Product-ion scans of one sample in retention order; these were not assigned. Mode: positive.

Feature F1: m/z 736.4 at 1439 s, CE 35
356.0 = 22
534.7 = 23
560.9 = 68
605.1 = 100
621.9 = 30
630.4 = 29
670.3 = 80
673.8 = 46
700.3 = 29
718.0 = 41

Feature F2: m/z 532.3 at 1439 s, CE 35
220.6 = 4
239.0 = 100
258.8 = 2
268.9 = 47
294.9 = 12
315.1 = 3
395.3 = 5
400.3 = 46
401.0 = 71
480.0 = 2
486.3 = 16
487.0 = 2
490.9 = 5
513.8 = 7

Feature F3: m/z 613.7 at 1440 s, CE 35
337.1 = 3
355.1 = 98
356.1 = 10
409.1 = 8
437.2 = 9
449.9 = 4
465.8 = 3
466.4 = 9
482.2 = 6
484.1 = 100
485.3 = 6
569.0 = 4
595.3 = 28
596.3 = 8

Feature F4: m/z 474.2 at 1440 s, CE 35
162.5 = 8
229.4 = 8
240.1 = 52
282.0 = 34
293.9 = 100
311.7 = 91
324.9 = 72
343.2 = 15
386.2 = 8
408.4 = 14
428.3 = 18
456.0 = 33
457.0 = 7
464.4 = 8

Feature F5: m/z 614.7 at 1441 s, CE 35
355.1 = 60
355.9 = 37
357.2 = 25
430.5 = 15
440.1 = 17
443.1 = 19
467.4 = 27
483.0 = 15
484.1 = 52
485.2 = 100
552.2 = 19
564.1 = 14
596.3 = 29
597.3 = 12

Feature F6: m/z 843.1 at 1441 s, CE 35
387.3 = 24
434.5 = 54
476.1 = 85
680.7 = 33
682.1 = 28
709.7 = 53
711.1 = 100
712.2 = 80
733.8 = 56
745.0 = 53
755.3 = 35
797.8 = 65
798.4 = 53
824.6 = 42

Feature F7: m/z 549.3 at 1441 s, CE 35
417.6 = 4
418.2 = 100

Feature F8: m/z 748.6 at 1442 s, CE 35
278.9 = 22
416.9 = 100
456.1 = 36
456.9 = 52
487.3 = 34
555.8 = 32
581.2 = 99
616.8 = 80
618.3 = 9
660.2 = 19
687.6 = 30
689.0 = 10
729.9 = 64

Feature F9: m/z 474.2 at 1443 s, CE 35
195.0 = 40
229.0 = 15
240.0 = 55
246.3 = 19
282.1 = 96
293.0 = 19
294.0 = 71
311.9 = 100
324.7 = 49
343.2 = 36
407.9 = 18
410.0 = 27
430.0 = 16
456.1 = 33

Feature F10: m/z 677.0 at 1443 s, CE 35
368.6 = 22
451.8 = 29
471.4 = 16
500.8 = 24
502.4 = 22
527.2 = 20
531.0 = 100
539.3 = 54
544.0 = 20
546.0 = 61
611.4 = 86
622.4 = 19
641.6 = 48
659.5 = 76

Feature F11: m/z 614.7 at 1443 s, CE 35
177.9 = 13
287.1 = 19
355.1 = 25
356.0 = 27
357.2 = 33
408.3 = 22
422.1 = 14
466.1 = 9
467.4 = 8
484.4 = 32
485.2 = 100
486.1 = 7
517.1 = 7
570.8 = 21

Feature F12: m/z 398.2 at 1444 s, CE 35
132.0 = 100

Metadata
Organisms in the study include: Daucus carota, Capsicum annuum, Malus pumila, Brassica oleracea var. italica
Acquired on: LTQ-FT (Thermo Fisher Scientific)
Sample: tissue: root; isolate: KDRI2022_SE62_KP004; organism: Daucus carota
Title: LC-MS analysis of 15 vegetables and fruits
